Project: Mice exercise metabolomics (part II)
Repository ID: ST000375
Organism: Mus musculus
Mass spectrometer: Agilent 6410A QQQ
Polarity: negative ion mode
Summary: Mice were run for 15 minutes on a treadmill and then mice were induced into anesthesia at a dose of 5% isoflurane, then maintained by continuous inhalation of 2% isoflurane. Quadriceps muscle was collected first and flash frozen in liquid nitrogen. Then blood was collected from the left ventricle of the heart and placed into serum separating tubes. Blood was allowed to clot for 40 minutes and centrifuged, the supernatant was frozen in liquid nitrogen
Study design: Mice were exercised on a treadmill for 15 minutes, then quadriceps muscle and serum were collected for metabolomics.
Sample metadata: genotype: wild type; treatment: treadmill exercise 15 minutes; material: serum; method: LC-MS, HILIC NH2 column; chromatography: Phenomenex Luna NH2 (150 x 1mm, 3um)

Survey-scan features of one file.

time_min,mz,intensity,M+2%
20.45,958.973,1.3e3,-
20.45,268.906,1.0e3,-
20.45,433.301,9.8e2,-
20.47,214.917,1.7e3,-
20.47,290.910,8.7e2,-
20.52,325.021,1.7e3,-
20.53,255.825,1.6e3,-
20.53,160.844,1.6e3,-
20.53,289.912,1.2e3,-
20.53,246.891,9.3e2,-
20.53,199.805,8.3e2,-
20.53,116.966,8.2e2,-
20.57,257.928,1.1e3,-
20.58,194.911,1.4e3,-
20.62,547.153,2.3e3,-
20.63,287.913,2.3e3,-
20.63,197.811,2.0e3,-
20.63,162.841,1.7e3,-
20.63,195.814,1.6e3,-
20.63,285.102,1.1e3,-
20.63,143.109,8.8e2,-
20.67,337.901,1.0e3,-
20.67,339.034,8.6e2,-
20.68,426.024,2.3e3,-
20.68,335.905,1.1e3,-
20.68,155.950,1.0e3,-
20.68,293.893,8.9e2,-
20.68,208.072,8.0e2,-
20.70,115.078,9.3e2,-
20.70,250.979,8.4e2,-
20.72,313.910,9.4e2,-
20.73,325.026,1.3e3,-
20.73,211.932,8.6e2,-
20.73,294.995,8.5e2,-
20.75,297.825,1.4e3,-
20.75,194.908,1.3e3,-
20.75,134.897,8.1e2,-
20.83,312.910,2.9e3,-
20.83,337.902,1.1e3,-
20.83,116.965,9.2e2,-
20.85,195.815,1.4e3,-
20.85,440.874,1.0e3,-
20.85,274.058,8.1e2,-
20.87,248.975,1.6e3,-
20.87,311.912,1.4e3,-
20.88,293.892,8.8e2,-
20.88,272.886,8.7e2,-
20.88,193.055,8.4e2,-
20.92,339.035,1.1e3,-
20.93,234.925,3.2e3,-
20.93,160.846,1.5e3,-
20.93,199.809,1.0e3,-
20.95,287.916,2.2e3,-
20.95,257.822,1.4e3,-
20.95,274.883,8.8e2,-
20.95,198.955,8.3e2,-
20.97,710.267,1.9e3,-
20.97,338.899,1.1e3,-
21.02,283.268,1.6e3,-
21.02,219.847,1.0e3,-
21.03,196.907,1.7e3,-
21.05,247.046,3.4e3,-
21.05,157.126,1.6e3,-
21.05,195.816,1.4e3,-
21.05,259.924,1.2e3,-
21.07,364.892,2.8e3,-
21.07,174.956,2.2e3,-
21.07,160.847,1.3e3,-
21.07,489.280,1.1e3,-
21.08,311.915,9.3e2,-
21.10,176.051,1.3e3,-
21.10,313.911,1.1e3,-
21.12,292.894,3.0e3,-
21.12,255.827,1.3e3,-
21.12,285.103,9.9e2,-
21.12,332.918,9.5e2,-
21.15,194.911,1.4e3,-
21.15,299.822,1.1e3,-
21.17,292.894,3.0e3,-
21.17,255.824,1.4e3,-
21.17,806.990,8.1e2,-
21.20,197.810,1.8e3,-
21.20,143.113,8.8e2,-
21.23,195.812,1.5e3,-
21.27,310.905,2.3e3,-
21.27,335.907,1.0e3,-
21.28,287.914,2.3e3,-
21.28,176.046,1.2e3,-
21.30,160.843,1.6e3,-
21.30,248.973,1.5e3,-
21.32,366.889,1.7e3,-
21.32,297.826,1.1e3,-
21.33,370.873,8.2e2,-
21.35,283.268,1.4e3,-
21.38,249.037,1.7e3,-
21.38,335.903,1.2e3,-
21.38,132.936,1.0e3,-
21.42,255.822,1.3e3,-
21.45,160.845,1.7e3,-
21.45,294.998,8.1e2,-
21.47,116.966,8.6e2,-
21.50,272.884,1.1e3,-
21.50,156.948,8.7e2,-
21.57,234.926,3.2e3,-
21.57,330.921,2.0e3,-
21.57,442.870,8.0e2,-
21.58,214.917,1.8e3,-
21.58,155.952,1.1e3,-
21.58,208.073,8.9e2,-
21.60,274.884,1.0e3,-
21.60,156.952,8.4e2,-
21.62,325.026,9.8e2,-
21.62,352.860,8.1e2,-
21.63,198.958,9.8e2,-
21.65,249.038,1.6e3,-
21.67,505.991,3.4e3,-
21.67,289.915,1.1e3,-
21.70,155.949,1.2e3,-
21.72,247.046,3.3e3,-
21.72,489.282,8.2e2,-
21.73,285.103,9.5e2,-
21.73,211.934,9.4e2,-
21.77,248.976,1.3e3,-
21.78,312.910,3.3e3,-
21.78,366.890,1.5e3,-
21.78,177.043,8.0e2,-
21.80,311.910,1.3e3,-
21.80,338.900,1.1e3,-
21.80,246.895,8.4e2,-
21.82,314.908,1.6e3,-
21.82,196.906,1.3e3,-
21.85,255.826,1.3e3,-
21.87,143.110,9.2e2,-
21.88,219.849,8.6e2,-
21.93,116.968,8.2e2,-
21.95,195.814,1.4e3,-
21.95,290.909,1.1e3,-
21.95,155.953,9.3e2,-
21.98,196.910,1.3e3,-
22.00,283.268,1.8e3,-
22.00,194.910,1.3e3,-
22.00,248.980,1.3e3,-
22.00,311.916,1.1e3,-
22.00,261.060,1.0e3,-
22.00,325.023,9.0e2,-
22.00,115.080,8.9e2,-
22.02,257.930,1.5e3,-
22.02,276.936,9.3e2,-
22.03,285.102,1.1e3,-
22.05,503.278,1.1e3,-
22.05,347.042,8.7e2,-
22.10,116.965,1.0e3,-
22.12,306.079,2.2e3,-
22.12,287.914,1.9e3,-
22.12,310.905,1.9e3,-
22.13,197.811,1.8e3,-
22.15,249.041,1.4e3,-
22.15,272.886,1.2e3,-
22.17,255.237,3.0e3,-
22.17,191.025,1.6e3,-
22.17,440.876,1.5e3,-
22.17,155.951,1.2e3,-
22.17,260.925,1.1e3,-
22.17,289.912,9.3e2,-
22.20,209.940,1.8e3,-
22.22,199.809,9.1e2,-
22.23,396.867,2.4e3,-
22.23,156.951,8.3e2,-
22.27,246.896,8.5e2,-
22.28,195.812,1.1e3,-
22.28,352.859,9.9e2,-
22.30,439.880,8.8e2,-
22.32,173.962,2.4e3,-
22.32,156.948,1.0e3,-
22.32,372.975,8.8e2,-
22.33,119.034,1.9e3,-
22.35,313.910,1.1e3,-
22.37,234.924,2.6e3,-
22.37,162.842,1.6e3,-
22.38,196.906,1.6e3,-
22.40,285.101,1.4e3,-
22.40,347.042,8.9e2,-
22.43,195.816,1.0e3,-
22.45,191.022,1.7e3,-
22.45,249.036,1.3e3,-
22.45,261.059,1.1e3,-
22.47,208.075,9.6e2,-
22.48,338.900,1.5e3,-
22.48,297.822,1.2e3,-
22.53,136.940,3.2e3,-
22.53,440.875,1.5e3,-
22.53,518.851,8.7e2,43
22.55,247.045,3.6e3,-
22.55,255.237,3.0e3,-
22.55,372.973,1.2e3,-
22.57,173.962,2.4e3,-
22.57,193.057,9.4e2,-
22.58,366.892,1.1e3,-
22.60,311.911,1.3e3,-
22.60,980.280,9.8e2,-
22.60,370.870,8.8e2,-
22.62,257.927,1.9e3,-
22.62,248.977,1.2e3,-
22.62,143.110,8.9e2,-
22.63,156.947,1.3e3,-
22.65,335.906,1.6e3,-
22.65,197.809,1.5e3,-
22.65,176.048,1.4e3,-
22.65,195.813,1.3e3,-
22.65,414.876,8.7e2,-
22.67,292.895,2.5e3,-
22.67,297.825,1.1e3,-
22.68,234.923,3.1e3,-
22.68,155.950,1.4e3,-
22.70,276.932,1.1e3,-
22.70,299.822,9.4e2,-
22.73,259.924,1.3e3,-
22.73,211.934,8.3e2,-
22.75,332.918,1.4e3,-
22.75,329.928,8.0e2,-
22.78,197.811,1.7e3,-
22.78,442.869,8.3e2,-
22.80,1040.035,8.3e2,-
22.82,331.922,1.0e3,-
22.82,219.849,9.5e2,-
22.83,292.893,2.8e3,-
22.83,287.915,1.8e3,-
22.83,194.914,1.2e3,-
22.85,395.868,8.8e2,-
22.85,289.908,8.1e2,-
22.87,272.885,1.4e3,-
22.90,276.931,1.1e3,-
22.92,292.895,2.7e3,-
22.93,297.827,1.5e3,-
22.95,176.049,1.5e3,-
22.95,332.920,1.4e3,-
22.97,257.929,1.9e3,-
22.97,289.913,1.1e3,-
22.97,980.290,1.1e3,-
22.98,255.828,9.1e2,-
23.00,255.236,3.0e3,-
23.00,396.869,2.9e3,-
23.00,173.961,2.2e3,-
23.00,209.938,1.7e3,-
23.00,195.814,1.2e3,-
23.00,261.063,9.8e2,-
23.02,287.917,1.8e3,-
23.02,157.129,1.4e3,-
23.03,157.126,1.3e3,-
23.05,285.100,9.7e2,-
23.07,440.875,1.6e3,-
23.07,156.951,1.0e3,-
23.08,198.958,1.1e3,-
23.10,299.821,8.3e2,-
23.12,335.905,1.8e3,-
23.12,272.889,1.6e3,-
23.12,156.948,1.2e3,-
23.12,487.283,8.5e2,-
23.13,234.925,3.3e3,-
23.13,191.024,1.2e3,-
23.13,257.821,9.9e2,-
23.13,397.867,9.2e2,-
23.13,331.921,8.5e2,-
23.15,287.914,2.0e3,-
23.15,214.918,1.7e3,-
23.15,313.912,1.2e3,-
23.15,372.973,1.1e3,-
23.17,330.922,2.9e3,-
23.17,162.843,1.1e3,-
23.17,255.824,9.5e2,-
23.18,195.811,1.1e3,-
23.20,314.909,2.1e3,-
23.20,208.076,1.0e3,-
23.20,261.057,9.3e2,-
23.20,193.057,8.6e2,-
23.22,311.913,1.5e3,-
23.22,272.884,1.3e3,-
23.22,198.957,1.0e3,-
23.22,59.018,8.2e2,-
23.25,259.923,1.4e3,-
23.25,160.846,1.3e3,-
23.27,287.915,1.6e3,-
23.28,196.907,1.5e3,-
23.28,191.021,1.4e3,-
23.28,338.900,1.2e3,-
23.28,132.940,1.0e3,-
23.30,174.957,3.1e3,-
23.30,337.899,1.7e3,-
23.30,366.890,1.4e3,-
23.32,255.236,3.1e3,-
23.32,155.954,1.2e3,-
23.32,285.101,1.1e3,-
23.32,487.289,1.0e3,-
23.32,276.935,9.8e2,-
23.33,233.927,3.1e3,-
23.33,306.080,1.8e3,-
23.33,186.975,1.1e3,-
23.37,248.976,1.2e3,-
23.37,162.847,9.7e2,-
23.37,255.829,9.5e2,-
23.37,230.924,8.8e2,-
23.38,274.885,1.1e3,-
23.38,370.873,8.4e2,-
23.40,314.912,1.6e3,-
23.40,209.940,1.4e3,-
23.40,338.903,1.2e3,-
23.40,297.829,1.1e3,-
23.42,156.952,1.2e3,-
23.42,260.924,1.2e3,-
23.42,276.939,1.1e3,-
23.45,174.961,2.5e3,-
23.45,311.915,1.3e3,-
23.45,313.915,1.1e3,-
23.45,299.824,9.0e2,-
23.47,248.981,1.3e3,-
23.47,195.817,1.1e3,-
23.47,398.868,8.3e2,-
23.48,214.916,1.7e3,-
23.48,306.079,1.7e3,-
23.50,297.824,1.2e3,-
23.52,306.084,1.6e3,-
23.52,331.925,8.1e2,-
23.53,255.823,1.3e3,-
23.53,274.881,9.7e2,-
23.55,272.889,1.4e3,-
23.55,156.952,1.3e3,-
23.57,193.058,8.3e2,-
23.58,330.925,2.8e3,-
23.58,366.891,1.3e3,-
23.58,274.886,1.2e3,-
23.58,208.076,1.0e3,-
23.58,132.942,9.8e2,-
23.60,249.039,1.4e3,-
23.60,352.859,9.1e2,-
23.60,116.965,8.0e2,-
23.62,197.809,1.3e3,-
23.62,372.973,1.1e3,-
23.62,380.909,9.5e2,-
23.62,414.877,8.9e2,-
23.63,261.060,1.1e3,-
23.63,290.910,8.2e2,-
23.65,396.868,3.4e3,-
23.65,283.267,1.5e3,-
23.65,162.842,1.1e3,-
23.67,174.957,3.3e3,-
23.67,276.935,1.0e3,-
23.67,475.843,8.0e2,-
23.68,209.938,2.0e3,-
23.68,176.049,1.3e3,-
23.68,370.868,8.4e2,-
23.70,233.928,3.4e3,-
23.70,260.921,1.1e3,-
23.70,160.845,1.0e3,-
23.72,289.912,9.5e2,-
23.73,337.901,2.0e3,-
23.73,880.021,8.8e2,-
23.73,318.888,8.0e2,-
23.75,364.893,2.4e3,-
23.75,260.925,9.8e2,-
23.75,325.022,9.0e2,-
23.77,248.975,1.2e3,-
23.77,208.074,9.5e2,-
23.78,255.236,2.9e3,-
23.80,214.923,1.3e3,-
23.80,518.851,1.2e3,-
23.82,311.912,1.4e3,-
23.87,136.940,3.5e3,-
23.87,558.067,1.1e3,-
23.87,297.832,1.1e3,-
23.87,230.919,9.2e2,-
23.90,255.239,2.8e3,-
23.90,274.884,9.9e2,-
23.90,352.863,8.6e2,-
23.90,116.968,8.6e2,-
23.92,297.826,1.3e3,-
23.92,194.911,1.2e3,-
23.92,198.959,1.1e3,-
23.92,331.921,9.1e2,-
23.95,310.905,2.2e3,-
23.95,214.917,1.5e3,-
23.97,259.923,1.7e3,-
23.98,398.865,9.3e2,-
24.00,370.871,8.0e2,-
24.02,155.950,1.5e3,-
24.02,332.921,1.4e3,-
24.02,255.824,1.0e3,-
24.03,197.811,1.5e3,-
24.03,414.876,1.2e3,-
24.05,338.900,1.4e3,-
24.05,272.887,1.3e3,-
24.05,372.979,8.3e2,-
24.07,219.848,8.3e2,-
24.08,414.880,1.2e3,-
24.10,214.920,1.7e3,-
24.10,195.815,1.3e3,-
24.12,234.926,2.9e3,-
24.12,157.127,1.2e3,-
24.13,233.926,2.5e3,-
24.13,285.103,1.1e3,-
24.13,395.873,8.7e2,-
